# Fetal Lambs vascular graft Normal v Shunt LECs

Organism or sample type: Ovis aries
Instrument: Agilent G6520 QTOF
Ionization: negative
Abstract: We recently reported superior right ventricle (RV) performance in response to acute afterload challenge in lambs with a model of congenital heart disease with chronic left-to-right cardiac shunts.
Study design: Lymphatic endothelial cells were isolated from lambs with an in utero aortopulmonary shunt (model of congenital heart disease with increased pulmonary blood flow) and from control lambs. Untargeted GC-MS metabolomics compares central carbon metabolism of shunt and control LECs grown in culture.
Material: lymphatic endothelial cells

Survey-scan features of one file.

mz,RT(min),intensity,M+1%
152.052,15.96,5.9e2,-
129.100,15.97,1.4e3,-
176.055,15.97,8.6e2,-
198.965,15.97,8.2e2,-
141.024,15.97,6.2e2,-
115.083,15.99,1.5e3,-
188.989,15.99,5.9e2,-
73.000,16.02,5.6e2,-
138.032,16.02,5.0e2,-
174.079,16.02,4.4e2,-
135.032,16.04,1.5e3,-
159.023,16.04,9.7e2,-
122.983,16.07,8.3e2,-
116.085,16.07,7.2e2,-
115.089,16.09,1.7e3,-
116.021,16.09,1.4e3,-
155.969,16.11,5.6e2,-
152.064,16.12,8.3e2,-
352.906,16.12,5.7e2,-
363.082,16.14,2.1e3,-
283.304,16.14,1.7e3,25
463.003,16.14,8.9e2,-
173.982,16.14,8.3e2,-
116.977,16.14,7.5e2,-
256.274,16.14,6.6e2,-
177.062,16.14,5.4e2,-
156.968,16.16,4.4e2,-
416.326,16.16,4.2e2,-
678.187,16.17,8.8e2,-
129.038,16.17,8.5e2,-
158.150,16.17,6.4e2,-
74.036,16.17,6.1e2,-
390.864,16.17,4.1e2,-
371.068,16.19,2.0e3,-
429.074,16.19,1.4e3,-
328.992,16.19,1.2e3,-
153.019,16.19,8.2e2,-
176.072,16.19,6.7e2,-
501.042,16.19,6.3e2,-
185.182,16.19,5.2e2,-
59.024,16.19,4.9e2,-
464.984,16.19,4.1e2,-
425.033,16.21,2.2e3,-
391.040,16.21,8.1e2,-
174.976,16.21,7.3e2,-
215.002,16.21,6.9e2,-
381.029,16.21,5.8e2,-
978.278,16.22,2.0e3,52
145.039,16.22,1.2e3,-
256.277,16.22,9.4e2,-
808.246,16.22,8.9e2,-
445.069,16.22,8.8e2,-
485.013,16.22,7.4e2,-
345.057,16.22,5.9e2,-
212.991,16.24,1.8e3,-
1036.272,16.24,1.0e3,-
163.047,16.24,5.2e2,-
135.990,16.24,5.1e2,-
466.999,16.26,4.2e2,-
103.021,16.27,9.8e2,-
346.105,16.27,8.7e2,-
112.956,16.29,6.9e2,-
77.054,16.29,5.6e2,-
788.262,16.31,5.6e2,-
97.075,16.31,4.0e2,-
117.027,16.36,5.5e2,-
571.069,16.37,1.9e3,-
385.010,16.37,1.7e3,-
547.079,16.37,1.3e3,-
422.996,16.37,1.1e3,-
290.973,16.37,8.1e2,-
465.001,16.37,5.8e2,-
456.119,16.37,5.5e2,-
160.972,16.39,1.6e3,-
446.989,16.39,1.2e3,-
416.978,16.39,1.1e3,-
176.941,16.39,1.0e3,-
343.035,16.39,9.5e2,-
362.023,16.39,9.3e2,-
601.081,16.39,8.3e2,-
158.136,16.39,7.2e2,-
424.977,16.39,5.4e2,-
129.063,16.39,4.9e2,-
367.027,16.42,1.6e3,-
241.027,16.42,5.7e2,-
145.023,16.44,8.4e2,-
581.395,16.44,5.2e2,-
208.082,16.46,4.7e2,-
138.028,16.47,7.7e2,-
287.967,16.49,1.0e3,-
112.945,16.49,4.9e2,-
227.215,16.51,9.0e2,-
232.937,16.56,9.6e2,-
290.053,16.57,7.6e2,-
235.194,16.59,6.1e2,-
407.298,16.59,6.0e2,-
352.873,16.59,4.8e2,-
115.083,16.61,1.3e3,-
156.960,16.62,5.6e2,-
502.032,16.64,1.9e3,-
425.054,16.66,8.6e2,-
606.110,16.66,7.8e2,-
193.003,16.66,5.4e2,-
116.971,16.69,9.7e2,-
384.030,16.71,2.3e3,-
211.013,16.71,1.7e3,-
444.043,16.71,9.4e2,-
385.027,16.71,4.1e2,-
534.086,16.72,2.0e3,-
406.038,16.72,1.0e3,-
753.105,16.72,7.5e2,-
143.116,16.77,2.0e3,-
143.020,16.77,8.0e2,-
138.990,16.79,5.0e2,-
258.935,16.82,1.6e3,-
235.193,16.82,4.6e2,-
199.182,16.84,1.4e3,-
416.289,16.84,5.8e2,-
390.272,16.89,5.8e2,-
130.100,16.89,4.3e2,-
173.967,16.92,1.0e3,-
174.966,16.92,9.0e2,-
198.963,16.92,6.8e2,-
155.957,16.92,6.4e2,-
185.165,16.92,4.7e2,-
122.976,16.94,1.2e3,-
116.080,16.94,1.1e3,-
116.968,16.94,1.1e3,-
176.058,16.94,9.2e2,-
241.230,16.94,7.4e2,-
449.309,16.94,5.1e2,-
256.250,16.96,1.0e3,-
138.027,16.96,8.4e2,-
138.949,16.96,8.0e2,-
233.058,16.96,5.4e2,-
257.939,16.96,5.1e2,-
129.100,17.02,1.7e3,-
292.905,17.02,1.2e3,-
227.213,17.02,1.2e3,-
194.946,17.02,1.1e3,-
258.936,17.07,1.5e3,-
156.956,17.07,8.0e2,-
265.164,17.07,6.8e2,-
158.136,17.07,5.8e2,-
235.196,17.07,5.7e2,-
141.026,17.07,5.3e2,-
129.061,17.07,4.8e2,-
310.918,17.09,5.7e2,-
390.272,17.09,5.1e2,-
173.967,17.11,1.0e3,-
176.054,17.11,8.3e2,-
119.036,17.21,8.2e2,-
143.130,17.22,1.8e3,-
115.057,17.22,5.3e2,-
78.972,17.24,6.3e2,-
174.961,17.31,2.0e3,-
115.084,17.31,8.8e2,-
138.948,17.31,6.7e2,-
171.150,17.32,1.3e3,-
336.915,17.32,1.2e3,-
396.884,17.32,1.1e3,-
98.959,17.32,4.7e2,-
59.020,17.34,5.3e2,-
171.015,17.34,4.4e2,-
143.116,17.36,1.6e3,-
155.957,17.36,1.1e3,-
256.248,17.36,8.1e2,-
188.949,17.36,5.5e2,-
225.027,17.36,5.0e2,-
233.058,17.37,4.7e2,-
167.035,17.37,4.2e2,-
354.872,17.37,4.2e2,-
134.979,17.37,4.1e2,-
115.047,17.39,4.8e2,-
272.897,17.52,1.7e3,-
115.084,17.52,9.7e2,-
433.315,17.54,1.6e3,36
784.174,17.54,6.7e2,-
241.233,17.54,6.0e2,-
534.830,17.54,5.1e2,-
129.063,17.54,4.8e2,-
306.095,17.56,8.0e2,-
152.044,17.56,5.4e2,-
350.876,17.56,5.2e2,-
258.935,17.59,1.4e3,-
133.021,17.59,6.6e2,-
596.009,17.62,2.2e3,-
406.034,17.62,1.7e3,-
466.046,17.62,1.1e3,-
133.025,17.62,8.5e2,-
265.163,17.62,8.3e2,-
544.030,17.62,6.7e2,-
312.908,17.62,6.1e2,-
422.033,17.64,1.8e3,-
519.031,17.64,1.3e3,-
150.051,17.64,1.2e3,-
769.105,17.64,9.3e2,-
319.060,17.64,8.9e2,-
520.022,17.64,7.5e2,-
673.987,17.64,7.3e2,-
